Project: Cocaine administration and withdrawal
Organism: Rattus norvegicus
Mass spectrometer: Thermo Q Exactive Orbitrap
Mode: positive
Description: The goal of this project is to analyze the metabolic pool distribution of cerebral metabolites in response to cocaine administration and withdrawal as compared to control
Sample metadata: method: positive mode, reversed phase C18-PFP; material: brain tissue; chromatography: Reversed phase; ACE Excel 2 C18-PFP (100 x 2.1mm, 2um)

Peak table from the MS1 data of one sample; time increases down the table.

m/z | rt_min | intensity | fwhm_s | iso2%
887.9 | 5.95 | 3.9e4 | 3 | -
854.1 | 5.95 | 3.8e4 | 2 | -
916.6 | 5.95 | 3.7e4 | 5 | -
879.1 | 5.95 | 3.6e4 | 3 | -
893.2 | 5.95 | 3.6e4 | 4 | -
944.4 | 5.95 | 3.6e4 | 3 | -
918.0 | 5.95 | 3.4e4 | 4 | -
843.6 | 5.95 | 3.3e4 | 2 | -
863.4 | 5.95 | 3.2e4 | 3 | -
873.3 | 5.95 | 3.1e4 | 2 | -
932.8 | 5.95 | 2.8e4 | 4 | -
439.8 | 5.95 | 1.2e5 | 3 | -
826.9 | 5.95 | 1.0e5 | 3 | -
409.3 | 5.95 | 9.9e4 | 5 | -
801.4 | 5.95 | 9.7e4 | 3 | -
484.0 | 5.95 | 5.8e4 | 3 | -
888.6 | 5.95 | 4.9e4 | 3 | -
429.4 | 5.95 | 4.4e4 | 3 | -
852.5 | 5.95 | 4.1e4 | 3 | -
865.5 | 5.95 | 3.9e4 | 3 | -
894.2 | 5.95 | 3.9e4 | 2 | -
497.5 | 5.95 | 3.7e4 | 3 | -
485.1 | 5.95 | 3.2e4 | 4 | -
734.3 | 5.95 | 3.1e4 | 2 | -
705.0 | 5.95 | 3.0e4 | 4 | -
851.3 | 5.95 | 2.9e4 | 5 | -
826.1 | 5.96 | 1.1e5 | 3 | -
282.9 | 5.96 | 4.1e4 | 2 | -
818.1 | 5.96 | 3.9e4 | 5 | -
904.3 | 5.96 | 3.5e4 | 5 | -
617.3 | 5.96 | 2.9e4 | 3 | -
528.5 | 5.97 | 1.3e5 | 2 | -
624.2 | 5.97 | 8.7e4 | 3 | -
426.1 | 5.97 | 6.2e4 | 6 | -
264.4 | 5.97 | 4.3e4 | 2 | -
923.6 | 5.97 | 4.0e4 | 4 | -
727.7 | 5.97 | 3.2e4 | 6 | -
860.5 | 5.97 | 2.9e4 | 6 | -
426.7 | 5.97 | 5.8e4 | 3 | -
625.4 | 5.97 | 5.8e4 | 3 | -
527.6 | 5.97 | 5.8e4 | 5 | -
530.2 | 5.97 | 4.0e4 | 6 | -
931.7 | 5.97 | 3.2e4 | 2 | -
428.2 | 5.97 | 3.0e4 | 2 | -
505.3 | 5.98 | 7.0e4 | 3 | -
507.3 | 5.98 | 6.7e4 | 3 | -
591.1 | 5.98 | 4.3e4 | 6 | -
508.2 | 5.98 | 3.8e4 | 5 | -
503.3 | 5.99 | 7.9e4 | 3 | -
925.6 | 5.99 | 5.1e4 | 4 | -
925.3 | 6.00 | 5.1e4 | 4 | -
633.1 | 6.00 | 3.5e4 | 5 | -
378.2 | 6.00 | 3.4e4 | 4 | -
924.4 | 6.00 | 2.8e4 | 8 | -
690.4 | 6.00 | 5.3e4 | 3 | -
526.3 | 6.00 | 4.1e4 | 4 | -
766.2 | 6.00 | 3.0e4 | 3 | -
502.6 | 6.00 | 2.9e4 | 4 | -
709.2 | 6.00 | 2.9e4 | 5 | -
270.9 | 6.01 | 5.7e4 | 8 | -
661.3 | 6.01 | 4.0e4 | 6 | -
924.9 | 6.01 | 3.9e4 | 5 | -
296.1 | 6.01 | 3.5e4 | 6 | -
930.5 | 6.01 | 3.3e4 | 8 | -
576.7 | 6.01 | 3.0e4 | 5 | -
328.0 | 6.02 | 1.0e5 | 4 | -
531.5 | 6.02 | 8.3e4 | 2 | -
300.9 | 6.02 | 4.6e4 | 5 | -
254.4 | 6.02 | 4.5e4 | 4 | -
287.0 | 6.02 | 3.5e4 | 6 | -
564.3 | 6.02 | 3.2e4 | 4 | -
544.1 | 6.02 | 3.2e4 | 2 | -
317.9 | 6.02 | 3.1e4 | 12 | -
227.0 | 6.02 | 2.9e4 | 5 | -
421.9 | 6.02 | 2.9e4 | 5 | -
231.0 | 6.02 | 2.8e4 | 12 | -
577.3 | 6.02 | 2.8e4 | 11 | -
334.8 | 6.02 | 1.0e5 | 3 | 23
251.1 | 6.02 | 9.7e4 | 2 | -
203.0 | 6.02 | 7.5e4 | 5 | -
242.9 | 6.02 | 6.3e4 | 2 | -
300.1 | 6.02 | 6.2e4 | 2 | -
641.3 | 6.02 | 5.8e4 | 7 | -
314.9 | 6.02 | 5.8e4 | 9 | -
868.4 | 6.02 | 5.7e4 | 4 | -
260.9 | 6.02 | 5.6e4 | 2 | -
313.0 | 6.02 | 4.8e4 | 5 | -
256.0 | 6.02 | 4.3e4 | 8 | -
356.2 | 6.02 | 4.2e4 | 2 | -
318.8 | 6.02 | 4.0e4 | 8 | -
299.0 | 6.02 | 4.0e4 | 5 | -
536.1 | 6.02 | 3.7e4 | 4 | -
281.2 | 6.02 | 3.7e4 | 5 | -
551.9 | 6.02 | 3.4e4 | 6 | -
538.2 | 6.02 | 3.3e4 | 10 | -
298.1 | 6.02 | 3.3e4 | 5 | -
515.2 | 6.02 | 3.3e4 | 6 | -
319.9 | 6.02 | 3.3e4 | 6 | -
380.6 | 6.02 | 3.2e4 | 4 | -
312.1 | 6.02 | 3.2e4 | 8 | -
315.8 | 6.02 | 3.1e4 | 6 | -
248.2 | 6.02 | 3.1e4 | 3 | -
537.2 | 6.02 | 2.9e4 | 12 | -
540.5 | 6.02 | 2.9e4 | 3 | -
539.4 | 6.02 | 2.9e4 | 3 | -
554.2 | 6.02 | 2.8e4 | 4 | -
358.3 | 6.02 | 2.8e4 | 9 | -
314.1 | 6.03 | 1.1e5 | 4 | -
262.9 | 6.03 | 1.0e5 | 2 | -
268.2 | 6.03 | 9.3e4 | 3 | -
160.4 | 6.03 | 6.7e4 | 4 | -
302.8 | 6.03 | 5.3e4 | 2 | -
228.9 | 6.03 | 4.7e4 | 5 | -
249.0 | 6.03 | 4.5e4 | 2 | -
391.0 | 6.03 | 4.4e4 | 2 | -
237.1 | 6.03 | 4.3e4 | 8 | -
273.1 | 6.03 | 3.9e4 | 8 | -
286.1 | 6.03 | 3.8e4 | 7 | -
566.1 | 6.03 | 3.7e4 | 4 | -
276.9 | 6.03 | 3.6e4 | 2 | -
192.1 | 6.03 | 3.4e4 | 5 | -
560.2 | 6.03 | 3.2e4 | 5 | -
272.2 | 6.03 | 3.2e4 | 6 | -
450.0 | 6.03 | 3.1e4 | 4 | -
246.9 | 6.03 | 3.1e4 | 2 | -
428.0 | 6.03 | 3.1e4 | 3 | -
230.0 | 6.03 | 2.9e4 | 6 | -
322.8 | 6.03 | 2.8e4 | 10 | -
382.9 | 6.03 | 2.8e4 | 3 | -
409.1 | 6.04 | 7.5e4 | 3 | -
316.7 | 6.04 | 5.7e4 | 2 | -
302.2 | 6.04 | 3.3e4 | 14 | -
593.4 | 6.04 | 2.9e4 | 15 | -
680.1 | 6.04 | 2.8e4 | 3 | -
308.0 | 6.04 | 2.8e4 | 5 | -
262.2 | 6.04 | 5.3e4 | 5 | -
320.7 | 6.04 | 3.6e4 | 6 | -
260.2 | 6.04 | 3.3e4 | 5 | -
354.6 | 6.04 | 3.1e4 | 6 | -
623.3 | 6.04 | 2.9e4 | 4 | -
299.3 | 6.05 | 3.3e4 | 11 | -
842.5 | 6.06 | 3.7e4 | 10 | -
616.4 | 6.06 | 2.9e4 | 8 | -
610.3 | 6.06 | 1.0e5 | 16 | -
414.9 | 6.06 | 7.6e4 | 4 | -
281.9 | 6.06 | 7.5e4 | 7 | -
666.2 | 6.06 | 6.2e4 | 12 | -
566.5 | 6.06 | 4.5e4 | 5 | -
596.3 | 6.06 | 4.0e4 | 9 | -
564.7 | 6.06 | 3.7e4 | 4 | -
605.7 | 6.06 | 3.3e4 | 3 | -
232.1 | 6.06 | 3.2e4 | 17 | -
689.2 | 6.06 | 3.2e4 | 4 | -
725.5 | 6.06 | 3.1e4 | 9 | -
601.5 | 6.06 | 3.0e4 | 8 | -
870.5 | 6.06 | 3.0e4 | 11 | -
376.1 | 6.06 | 3.0e4 | 15 | -
597.4 | 6.06 | 2.9e4 | 14 | -
738.4 | 6.06 | 2.8e4 | 5 | -
563.3 | 6.06 | 2.8e4 | 7 | -
412.9 | 6.07 | 8.9e4 | 4 | -
413.9 | 6.07 | 6.8e4 | 3 | -
667.3 | 6.07 | 5.0e4 | 12 | -
880.4 | 6.07 | 4.6e4 | 5 | -
688.3 | 6.07 | 4.1e4 | 10 | -
905.8 | 6.07 | 3.8e4 | 2 | -
696.4 | 6.07 | 3.5e4 | 5 | -
569.9 | 6.07 | 3.5e4 | 7 | -
618.8 | 6.07 | 3.3e4 | 6 | -
804.4 | 6.07 | 3.3e4 | 5 | -
695.5 | 6.07 | 2.8e4 | 7 | -
686.2 | 6.08 | 6.2e4 | 6 | -
393.0 | 6.08 | 5.1e4 | 7 | -
687.4 | 6.08 | 4.7e4 | 7 | -
665.2 | 6.08 | 3.7e4 | 4 | -
886.4 | 6.08 | 3.4e4 | 16 | -
281.4 | 6.08 | 3.2e4 | 4 | -
403.0 | 6.08 | 3.2e4 | 5 | -
690.2 | 6.09 | 9.6e4 | 16 | 30
698.0 | 6.09 | 5.3e4 | 6 | -
663.3 | 6.09 | 4.9e4 | 10 | -
613.3 | 6.09 | 4.6e4 | 8 | -
436.4 | 6.09 | 4.6e4 | 3 | -
793.4 | 6.09 | 4.1e4 | 6 | -
393.2 | 6.09 | 3.8e4 | 3 | -
869.4 | 6.09 | 3.7e4 | 13 | -
592.4 | 6.09 | 3.4e4 | 7 | -
697.4 | 6.09 | 3.1e4 | 4 | -
598.3 | 6.09 | 3.1e4 | 4 | -
523.3 | 6.09 | 2.9e4 | 16 | -
433.8 | 6.09 | 2.9e4 | 2 | -
693.3 | 6.09 | 2.9e4 | 5 | -
808.4 | 6.09 | 2.8e4 | 4 | -
642.3 | 6.09 | 7.5e4 | 11 | -
404.8 | 6.09 | 5.1e4 | 3 | -
792.4 | 6.09 | 4.9e4 | 13 | -
604.4 | 6.09 | 4.9e4 | 14 | -
591.4 | 6.09 | 4.4e4 | 10 | -
436.0 | 6.09 | 4.3e4 | 4 | -
714.2 | 6.09 | 4.0e4 | 5 | -
